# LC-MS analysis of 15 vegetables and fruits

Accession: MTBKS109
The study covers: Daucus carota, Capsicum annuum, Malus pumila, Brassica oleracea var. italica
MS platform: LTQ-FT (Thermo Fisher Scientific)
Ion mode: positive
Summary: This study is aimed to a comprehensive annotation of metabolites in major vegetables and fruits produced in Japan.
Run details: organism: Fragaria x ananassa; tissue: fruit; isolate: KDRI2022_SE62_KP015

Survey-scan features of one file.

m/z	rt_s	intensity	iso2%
359.261	4845	2.6e4	-
342.253	4845	1.6e4	-
537.303	4845	1.0e4	-
376.287	4848	2.2e4	-
959.676	4848	1.1e4	-
295.226	4848	4.9e3	-
612.646	4853	2.6e4	-
333.682	4858	1.6e4	-
435.325	4858	1.2e4	-
346.709	4858	7.8e3	-
484.375	4858	7.0e3	-
471.291	4858	5.5e3	-
425.341	4863	5.9e4	-
512.373	4863	4.8e4	-
407.330	4863	3.1e4	-
673.221	4863	3.1e4	-
546.320	4863	2.5e4	-
997.180	4863	2.1e4	-
783.632	4863	1.7e4	-
613.689	4863	1.3e4	-
843.096	4867	2.3e4	-
748.642	4867	2.2e4	-
964.826	4867	1.9e4	-
601.300	4867	1.8e4	-
671.964	4867	1.8e4	-
443.352	4867	1.1e4	-
487.340	4867	7.0e3	-
675.750	4872	3.2e4	-
346.208	4872	2.0e4	-
530.383	4872	1.9e4	-
962.241	4872	1.5e4	-
549.356	4872	1.3e4	-
299.138	4872	7.7e3	-
256.081	4872	5.1e3	-
250.210	4872	5.0e3	-
285.224	4876	5.2e3	-
364.270	4876	5.1e3	-
967.426	4879	1.4e4	-
847.068	4882	1.1e4	-
381.243	4890	1.5e4	-
485.287	4899	2.3e4	-
204.086	4899	7.6e3	-
750.204	4907	2.6e4	-
532.342	4911	6.5e3	-
492.310	4915	9.0e3	-
377.288	4915	6.3e3	-
486.292	4919	8.4e3	-
346.258	4923	5.0e3	-
614.296	4929	1.5e4	-
420.259	4929	4.1e3	-
487.342	4937	1.7e4	-
352.094	4941	1.9e4	-
751.773	4946	7.8e3	-
373.240	4946	7.4e3	-
364.271	4949	4.6e3	-
355.228	4949	3.8e3	-
238.071	4953	6.1e3	-
482.322	4956	1.1e4	-
283.263	4960	6.8e3	-
467.271	4960	5.0e3	-
382.246	4964	5.7e3	-
643.583	4968	6.6e3	-
397.217	4971	1.5e4	-
1127.637	4971	7.4e3	-
256.081	4971	5.1e3	-
310.191	4976	8.4e4	-
653.538	4976	6.3e3	-
239.212	4976	5.3e3	-
639.560	4983	5.7e3	-
376.230	4988	4.7e3	-
964.825	4996	1.9e4	-
967.415	4996	1.5e4	-
542.322	5001	2.8e4	-
748.643	5001	2.1e4	-
452.240	5001	1.2e4	-
675.750	5006	3.7e4	-
558.294	5006	2.9e4	-
612.646	5006	2.7e4	-
747.089	5006	2.7e4	-
847.066	5006	1.1e4	-
843.096	5010	2.4e4	-
615.792	5010	1.5e4	-
670.711	5010	1.2e4	-
598.314	5010	9.4e3	-
610.566	5013	1.7e4	-
613.692	5013	1.6e4	-
966.134	5013	7.4e3	-
750.979	5013	7.2e3	-
313.238	5013	4.6e3	-
341.250	5018	6.5e4	-
674.482	5018	2.1e4	-
959.680	5018	1.2e4	-
839.165	5018	1.0e4	-
521.278	5018	5.4e3	-
360.264	5022	5.7e3	-
907.577	5029	1.8e4	-
751.770	5032	8.2e3	-
620.293	5036	1.2e4	-
204.087	5036	4.3e3	-
271.189	5050	1.3e4	-
311.221	5050	1.1e4	-
344.268	5054	5.7e3	-
612.646	5057	2.1e4	-
313.237	5070	5.0e3	-
750.204	5074	2.2e4	-
512.273	5074	1.6e4	-
522.286	5074	1.4e4	-
612.311	5074	8.0e3	-
577.276	5074	7.9e3	-
595.287	5077	3.5e4	-
283.264	5077	5.5e3	-
480.307	5080	2.7e4	-
611.608	5083	6.6e3	-
513.273	5083	6.5e3	-
357.245	5087	8.1e3	-
285.224	5087	6.9e3	-
392.282	5087	4.6e3	-
346.258	5092	4.9e3	-
494.297	5092	2.9e3	-
392.227	5100	3.9e3	-
360.262	5103	4.8e3	-
323.240	5106	1.1e4	-
843.096	5109	1.9e4	-
748.641	5109	1.7e4	-
476.286	5116	4.7e3	-
394.297	5116	3.5e3	-
372.274	5120	1.7e4	-
653.531	5120	7.0e3	-
195.088	5129	3.6e3	-
640.555	5139	5.9e3	-
667.608	5139	5.2e3	-
964.823	5146	1.5e4	-
962.245	5146	1.3e4	-
644.593	5146	6.9e3	-
452.255	5146	4.4e3	-
513.339	5150	2.7e4	-
508.383	5150	2.1e4	-
1120.613	5150	9.7e3	-
653.527	5150	8.5e3	-
298.245	5150	3.9e3	-
529.314	5153	1.5e4	-
238.072	5153	5.7e3	-
846.062	5157	9.5e3	-
494.296	5157	5.1e3	-
256.082	5157	3.8e3	-
673.220	5162	2.5e4	-
295.226	5162	5.2e3	-
487.343	5166	9.9e3	-
291.107	5166	5.5e3	-
513.274	5166	5.0e3	-
344.269	5166	4.3e3	-
839.161	5170	8.9e3	-
410.241	5173	9.2e3	-
480.308	5176	7.3e4	-
404.281	5176	1.2e4	-
611.599	5176	6.3e3	-
325.212	5176	5.6e3	-
369.242	5179	4.3e4	-
351.231	5179	2.3e4	-
409.236	5179	1.4e4	-
962.238	5184	1.4e4	-
610.567	5188	1.4e4	-
1382.123	5196	9.6e3	-
751.771	5196	8.3e3	-
397.216	5200	5.7e3	-
468.307	5206	9.4e3	-
204.086	5206	3.7e3	-
531.368	5213	1.4e4	-
293.211	5216	1.3e4	-
670.707	5216	7.9e3	-
279.158	5216	4.6e3	-
967.421	5223	1.2e4	-
473.347	5226	1.2e4	-
640.563	5226	6.3e3	-
263.201	5230	9.3e3	-
372.274	5230	6.6e3	-
203.179	5232	1.3e4	-
839.160	5240	8.8e3	-
381.243	5240	4.6e3	-
496.340	5243	1.5e4	-
610.565	5247	1.3e4	-
846.073	5250	9.1e3	-
295.229	5250	3.9e3	-
410.242	5254	4.5e3	-
666.603	5257	1.3e4	-
962.245	5257	1.3e4	-
311.222	5257	6.6e3	-
562.952	5259	9.5e3	-
344.316	5262	1.1e4	-
1124.091	5262	9.1e3	-
781.616	5265	5.2e4	-
344.269	5265	6.2e3	-
749.426	5265	5.5e3	-
423.328	5268	1.2e4	-
436.252	5272	5.3e3	-
279.232	5277	1.8e4	-
408.223	5277	4.4e3	-
751.769	5281	8.9e3	-
454.265	5281	6.5e3	-
673.220	5284	2.7e4	-
